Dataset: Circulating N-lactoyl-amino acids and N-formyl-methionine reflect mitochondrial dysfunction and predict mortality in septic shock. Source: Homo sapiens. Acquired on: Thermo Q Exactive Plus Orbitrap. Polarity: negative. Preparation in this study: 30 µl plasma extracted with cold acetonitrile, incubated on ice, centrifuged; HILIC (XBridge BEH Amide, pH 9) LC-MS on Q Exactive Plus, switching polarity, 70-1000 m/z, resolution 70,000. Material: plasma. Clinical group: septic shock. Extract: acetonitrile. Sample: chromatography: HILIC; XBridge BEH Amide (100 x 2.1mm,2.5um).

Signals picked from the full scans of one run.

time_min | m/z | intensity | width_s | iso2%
6.33 | 207.051 | 1.0e5 | 5 | -
6.33 | 173.057 | 8.5e4 | 6 | -
6.33 | 129.056 | 8.0e4 | 25 | -
6.33 | 130.051 | 8.0e4 | 12 | -
6.33 | 175.072 | 6.7e4 | 7 | -
6.33 | 99.045 | 6.3e4 | 9 | -
6.35 | 649.095 | 1.2e6 | 5 | 33
6.35 | 166.015 | 7.3e5 | 5 | -
6.35 | 261.073 | 6.1e5 | 6 | -
6.35 | 355.088 | 5.3e5 | 6 | -
6.35 | 122.025 | 4.0e5 | 5 | -
6.35 | 190.036 | 3.1e5 | 6 | -
6.35 | 117.016 | 3.0e5 | 6 | -
6.35 | 247.094 | 2.4e5 | 9 | -
6.35 | 310.054 | 2.1e5 | 5 | -
6.35 | 203.068 | 2.1e5 | 9 | -
6.35 | 249.062 | 2.0e5 | 6 | -
6.35 | 185.057 | 1.8e5 | 4 | -
6.35 | 231.099 | 1.6e5 | 6 | -
6.35 | 116.983 | 1.6e5 | 5 | -
6.35 | 248.023 | 1.4e5 | 4 | -
6.35 | 539.033 | 1.2e5 | 7 | -
6.35 | 376.119 | 1.1e5 | 5 | -
6.35 | 470.152 | 9.8e4 | 6 | -
6.35 | 283.030 | 9.0e4 | 6 | -
6.35 | 605.005 | 8.9e4 | 7 | -
6.37 | 201.026 | 2.0e5 | 8 | -
6.37 | 166.984 | 1.9e5 | 16 | -
6.37 | 178.072 | 8.7e4 | 12 | -
6.37 | 138.037 | 6.4e4 | 5 | -
6.39 | 445.093 | 1.6e6 | 6 | -
6.39 | 396.115 | 8.5e5 | 6 | -
6.39 | 467.074 | 4.2e5 | 6 | -
6.39 | 96.009 | 1.8e5 | 207 | -
6.41 | 112.937 | 9.0e5 | 5 | -
6.41 | 92.035 | 7.6e5 | 6 | -
6.41 | 100.986 | 6.5e5 | 11 | -
6.41 | 281.108 | 4.5e5 | 10 | -
6.41 | 279.072 | 1.9e5 | 4 | -
6.41 | 188.939 | 9.4e4 | 14 | -
6.41 | 380.135 | 7.6e4 | 9 | -
6.43 | 101.061 | 8.8e5 | 10 | -
6.43 | 83.025 | 7.4e5 | 17 | -
6.43 | 215.068 | 4.6e5 | 7 | -
6.43 | 255.060 | 1.9e5 | 7 | -
6.43 | 255.048 | 1.7e5 | 6 | -
6.43 | 182.989 | 1.0e5 | 18 | -
6.43 | 516.952 | 9.4e4 | 7 | -
6.43 | 392.938 | 7.1e4 | 14 | -
6.43 | 277.042 | 6.4e4 | 7 | -
6.43 | 474.941 | 6.3e4 | 7 | -
6.45 | 87.009 | 6.7e5 | 15 | -
6.45 | 233.078 | 5.7e5 | 7 | -
6.45 | 325.114 | 4.0e5 | 6 | -
6.45 | 105.038 | 2.3e5 | 18 | -
6.45 | 229.094 | 1.7e5 | 12 | -
6.45 | 211.034 | 1.7e5 | 6 | -
6.45 | 285.990 | 1.5e5 | 10 | -
6.45 | 189.052 | 1.3e5 | 6 | -
6.45 | 673.231 | 7.6e4 | 8 | -
6.47 | 92.035 | 7.9e5 | 20 | -
6.47 | 171.041 | 6.5e5 | 7 | -
6.47 | 353.149 | 6.2e5 | 11 | -
6.47 | 185.076 | 3.9e5 | 10 | -
6.47 | 413.171 | 2.7e5 | 12 | -
6.47 | 368.976 | 2.1e5 | 10 | -
6.47 | 508.219 | 1.3e5 | 11 | -
6.47 | 264.109 | 1.3e5 | 7 | -
6.47 | 416.145 | 1.2e5 | 10 | -
6.47 | 389.126 | 1.0e5 | 10 | -
6.47 | 352.146 | 9.5e4 | 13 | -
6.47 | 435.153 | 9.5e4 | 11 | -
6.47 | 503.162 | 8.3e4 | 6 | -
6.47 | 563.183 | 8.1e4 | 6 | -
6.47 | 154.947 | 7.1e4 | 8 | -
6.47 | 335.139 | 6.7e4 | 7 | -
6.49 | 172.958 | 4.3e5 | 11 | -
6.49 | 268.086 | 3.5e5 | 6 | -
6.49 | 115.077 | 8.2e4 | 23 | -
6.49 | 196.994 | 7.9e4 | 8 | -
6.49 | 310.935 | 7.2e4 | 8 | -
6.51 | 344.006 | 8.2e5 | 6 | -
6.51 | 147.041 | 3.0e5 | 7 | -
6.51 | 357.104 | 2.2e5 | 6 | -
6.51 | 318.020 | 1.8e5 | 6 | -
6.51 | 99.009 | 1.3e5 | 13 | -
6.51 | 365.988 | 1.3e5 | 5 | -
6.51 | 242.115 | 1.1e5 | 6 | -
6.51 | 220.945 | 7.0e4 | 17 | -
6.53 | 236.078 | 7.2e5 | 7 | -
6.53 | 274.105 | 6.3e5 | 5 | -
6.53 | 321.131 | 2.8e5 | 6 | -
6.53 | 93.010 | 1.3e5 | 24 | -
6.53 | 322.941 | 1.2e5 | 7 | -
6.53 | 250.093 | 9.5e4 | 6 | -
6.55 | 200.945 | 9.9e5 | 7 | -
6.55 | 178.963 | 6.3e5 | 6 | -
6.55 | 632.205 | 4.3e5 | 6 | -
6.55 | 411.020 | 2.3e5 | 5 | -
6.55 | 219.051 | 1.9e5 | 11 | -
